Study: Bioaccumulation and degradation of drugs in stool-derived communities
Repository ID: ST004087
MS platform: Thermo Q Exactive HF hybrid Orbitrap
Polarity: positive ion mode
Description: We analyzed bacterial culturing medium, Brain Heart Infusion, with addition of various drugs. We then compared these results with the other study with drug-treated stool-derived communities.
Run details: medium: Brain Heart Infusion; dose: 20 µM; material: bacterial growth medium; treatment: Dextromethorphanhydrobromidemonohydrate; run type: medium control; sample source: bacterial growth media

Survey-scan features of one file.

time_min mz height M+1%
0.57 79.0085 2.9e7 -
0.57 79.0336 2.1e7 -
0.58 81.0174 3.1e8 -
0.58 79.0093 3.1e7 -
0.58 79.0351 2.5e7 -
0.58 79.0169 1.8e7 -
0.58 178.0897 5.3e6 -
0.59 256.9599 7.7e7 4
0.59 79.0185 3.7e7 -
0.60 157.0352 7.8e8 4
0.60 80.0210 5.0e7 4
0.60 144.9878 2.3e7 -
0.60 81.0174 3.4e8 3
0.60 80.0250 1.5e8 2
0.60 61.0112 2.4e7 -
0.61 80.0211 5.6e7 3
0.61 63.9982 2.7e7 -
0.62 79.0216 5.5e9 -
0.63 120.0480 1.2e7 -
0.63 158.0346 1.1e7 -
0.65 79.0216 4.8e9 3
0.65 123.0554 9.3e7 8
0.65 124.0758 4.8e6 -
0.65 183.1128 7.4e6 -
0.67 81.0175 1.8e8 -
0.67 110.0603 3.5e7 7
0.67 80.0211 2.8e7 -
0.67 261.1234 2.6e7 15
0.67 126.0550 7.8e6 -
0.67 273.9500 5.0e6 -
0.69 79.0216 3.2e9 -
0.69 126.0551 8.9e6 6
0.69 199.1077 8.6e6 13
0.69 167.0815 5.3e6 12
0.70 169.0972 7.3e6 -
0.71 81.0174 8.6e7 -
0.71 144.9822 7.5e6 -
0.72 86.0604 3.1e7 4
0.72 79.0346 9.4e6 -
0.72 155.0815 8.1e6 9
0.72 227.1390 5.0e6 -
0.73 146.0812 2.3e7 6
0.75 79.0216 5.2e8 -
0.75 193.1700 7.4e6 13
0.77 98.0604 6.8e6 6
0.77 110.0203 5.7e6 -
0.78 182.1288 5.7e6 10
0.78 124.0871 5.6e6 -
0.79 179.1543 1.3e7 10
0.79 314.2074 1.2e7 14
0.79 141.9586 8.5e6 2
0.79 98.0604 6.8e6 -
0.79 182.9852 3.0e7 5
0.79 140.0706 9.8e6 8
0.79 80.0251 6.9e6 -
0.80 102.1280 1.0e7 -
0.81 213.1386 7.6e6 17
0.81 185.0969 4.9e6 10
0.81 79.0217 1.7e8 3
0.83 165.1387 2.5e7 10
0.83 191.1542 9.2e6 13
0.83 68.0494 1.6e7 -
0.83 272.2181 9.1e6 19
0.83 81.0174 7.7e6 -
0.83 293.1130 7.4e6 -
0.84 272.2145 8.3e6 14
0.85 199.1229 1.2e7 16
0.85 250.1162 9.9e6 -
0.86 157.0972 6.3e6 10
0.86 185.0921 6.1e6 13
0.87 298.0968 1.0e8 11
0.87 228.1343 6.2e7 10
0.87 211.1076 1.2e7 13
0.88 151.1230 3.4e7 -
0.89 79.0217 7.6e7 -
0.90 88.1125 5.1e6 -
0.91 272.2007 1.4e9 20
0.91 68.0496 1.6e7 -
0.91 68.0506 1.1e7 -
0.91 185.1073 1.0e7 15
0.91 213.1232 6.1e6 12
0.91 79.0217 7.4e7 -
0.92 243.1340 9.8e6 14
0.93 61.0402 5.5e6 -
0.94 262.1187 5.9e6 -
0.95 124.0870 7.0e6 -
0.96 186.0761 6.9e6 8
0.96 220.1180 6.6e7 9
0.96 183.0916 6.5e6 -
0.98 79.0217 6.2e7 -
0.98 242.1499 6.6e7 -
0.98 225.1234 1.3e7 14
0.99 264.1319 1.2e7 -
1.00 199.1078 3.5e7 10
1.00 255.0063 5.1e6 -
1.01 411.2603 1.9e7 24
1.01 86.0968 6.8e6 7
1.01 243.1537 6.0e6 -
1.02 132.1020 2.3e7 6
1.02 175.1078 1.2e7 8
